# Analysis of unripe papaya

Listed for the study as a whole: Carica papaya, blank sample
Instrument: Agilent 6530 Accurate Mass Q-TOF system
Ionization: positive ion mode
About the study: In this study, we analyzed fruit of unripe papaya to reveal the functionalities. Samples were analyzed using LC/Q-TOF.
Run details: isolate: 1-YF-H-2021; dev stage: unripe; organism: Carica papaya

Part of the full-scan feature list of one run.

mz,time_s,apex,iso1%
279.159,1961,4.4e4,19
149.023,1961,2.7e4,-
205.086,1961,1.4e4,14
301.141,1961,4.4e3,-
321.165,1964,3.2e3,-
321.166,1966,5.8e3,-
121.051,1982,1.1e5,7
922.010,1982,5.4e4,21
239.128,1991,3.4e3,-
312.362,1998,1.4e4,25
121.051,2004,1.1e5,-
922.010,2004,5.7e4,20
600.467,2005,3.5e3,-
556.441,2014,4.7e3,39
369.125,2015,3.9e3,-
512.415,2022,7.1e3,31
121.051,2026,1.3e5,-
922.010,2026,5.7e4,-
239.129,2028,3.7e3,-
468.388,2029,8.0e3,30
424.362,2034,1.1e4,-
425.364,2035,3.6e3,-
448.295,2036,3.4e3,-
434.274,2036,3.2e3,-
434.276,2037,3.3e3,-
403.232,2037,4.0e4,24
425.214,2037,1.3e4,24
329.159,2037,7.7e3,-
363.309,2041,4.4e3,-
381.339,2041,3.3e3,-
380.336,2042,1.1e4,-
336.310,2044,1.2e4,-
122.053,2045,8.4e3,-
319.283,2045,5.6e3,-
199.169,2047,7.4e3,15
111.117,2047,4.1e3,-
121.051,2048,1.2e5,-
922.010,2048,5.3e4,20
275.258,2048,5.9e3,-
292.284,2049,3.4e3,-
122.053,2063,8.3e3,-
121.051,2069,1.2e5,-
922.010,2069,5.3e4,22
239.129,2070,3.4e3,-
59.060,2075,3.9e3,-
340.393,2082,6.5e3,26
368.424,2082,1.5e4,29
433.330,2090,6.5e3,-
121.051,2091,1.4e5,-
922.010,2091,5.5e4,20
101.071,2092,1.6e4,-
473.323,2092,3.7e3,-
396.331,2093,3.2e3,-
440.357,2097,3.3e3,-
121.051,2113,1.3e5,8
922.010,2113,5.8e4,20
256.263,2114,6.0e3,-
398.232,2122,4.8e3,30
419.315,2123,4.7e3,-
121.051,2135,1.6e5,-
922.010,2135,5.7e4,-
282.278,2147,5.7e3,30
313.273,2148,4.2e3,-
331.283,2148,9.9e3,24
419.315,2150,4.3e3,-
922.010,2155,6.4e4,-
122.053,2155,1.2e4,-
121.051,2156,1.6e5,-
923.012,2156,1.2e4,-
484.383,2162,3.5e3,-
489.397,2167,4.1e3,-
368.424,2170,1.2e4,30
488.394,2171,1.2e4,-
923.012,2177,1.2e4,20
121.051,2178,1.5e5,7
922.010,2178,5.7e4,-
496.419,2196,4.0e3,-
228.195,2199,3.4e3,-
121.051,2200,1.5e5,7
922.010,2200,5.7e4,20
226.180,2201,7.0e3,-
452.394,2201,4.9e3,39
408.360,2202,4.1e3,-
377.228,2202,4.0e3,-
408.362,2204,5.0e3,32
364.341,2206,4.1e3,-
417.336,2215,8.3e3,-
435.347,2215,5.0e3,36
244.191,2219,4.7e3,18
228.195,2219,6.4e3,19
226.180,2220,4.6e3,-
122.053,2220,1.0e4,-
121.051,2222,1.6e5,-
922.010,2222,5.4e4,21
121.051,2242,1.6e5,7
922.010,2242,5.8e4,21
922.010,2250,5.8e4,-
122.053,2250,1.2e4,-
923.012,2264,1.1e4,-
121.051,2265,1.6e5,-
922.010,2287,6.3e4,-
359.315,2296,3.7e3,33
121.051,2309,1.8e5,6
922.010,2309,6.0e4,20
122.053,2329,1.0e4,-
121.051,2331,1.6e5,-
922.010,2331,5.9e4,19
663.453,2346,4.0e3,-
922.010,2352,6.2e4,-
922.010,2372,5.7e4,19
122.053,2373,1.0e4,-
121.051,2374,1.6e5,-
922.010,2396,5.7e4,-
923.012,2415,1.1e4,-
121.051,2418,1.6e5,7
922.010,2418,5.8e4,-
391.284,2429,4.4e4,27
149.023,2429,7.0e3,-
413.265,2429,3.8e3,34
428.381,2443,7.4e3,-
427.377,2444,2.5e4,-
444.403,2445,9.1e3,-
449.359,2445,5.6e3,32
923.012,2452,1.1e4,-
922.010,2460,5.6e4,-
121.051,2461,1.6e5,7
102.127,2462,3.4e3,-
130.159,2462,1.6e4,-
182.189,2465,3.2e3,-
230.247,2479,1.5e4,-
338.341,2479,3.3e3,-
304.299,2481,1.0e4,-
121.051,2483,1.6e5,7
922.010,2483,5.7e4,21
122.053,2487,1.1e4,-
326.377,2491,3.3e3,-
332.330,2491,3.6e3,-
332.331,2494,3.2e3,-
284.330,2501,9.9e3,-
121.051,2505,1.4e5,-
922.010,2505,6.1e4,-
101.071,2506,1.4e4,-
261.110,2506,6.5e3,-
59.061,2506,3.9e3,-
122.053,2525,8.8e3,-
121.051,2527,1.3e5,-
922.010,2527,6.4e4,21
122.053,2529,7.1e3,-
121.051,2530,1.0e5,-
223.988,2541,5.8e3,-
182.962,2541,9.9e3,-
121.139,2543,4.5e3,-
922.010,2547,6.6e4,20
261.110,2550,3.3e3,-
121.051,2551,8.2e4,-
122.053,2553,5.9e3,-
923.012,2566,1.2e4,-
140.991,2569,3.4e3,-
140.962,2570,4.6e3,-
922.010,2570,6.2e4,-
140.972,2572,5.7e3,-
85.941,2574,4.9e3,-
98.962,2574,1.6e4,-
138.979,2574,4.9e3,-
186.981,2574,4.4e3,-
124.964,2575,1.4e4,-
99.968,2575,1.1e4,-
70.992,2575,4.2e3,-
101.964,2576,4.5e3,-
141.961,2576,6.9e3,-
139.987,2576,4.4e3,-
145.955,2576,5.3e3,-
140.991,2576,5.1e3,-
126.964,2577,9.7e3,-
113.949,2577,3.6e3,-
100.957,2578,6.8e3,-
69.994,2578,6.0e3,-
128.961,2578,3.3e3,-
143.959,2578,1.2e4,-
184.985,2578,1.1e4,-
182.968,2579,3.8e3,-
140.961,2583,8.2e3,-
182.971,2589,3.9e3,-
121.051,2593,7.8e4,-
922.010,2593,6.6e4,21
182.975,2595,3.7e3,-
113.959,2599,3.2e3,-
182.977,2603,4.2e3,-
182.980,2614,4.9e3,-
922.010,2615,6.1e4,20
121.051,2615,5.9e4,8
182.980,2633,4.2e3,-
922.010,2636,6.6e4,19
121.051,2636,5.0e4,-
182.981,2647,4.5e3,-
923.012,2657,1.4e4,-
922.010,2658,6.8e4,-
121.051,2658,4.7e4,-
922.010,2680,7.3e4,20
121.051,2680,4.5e4,-
182.982,2687,3.2e3,-
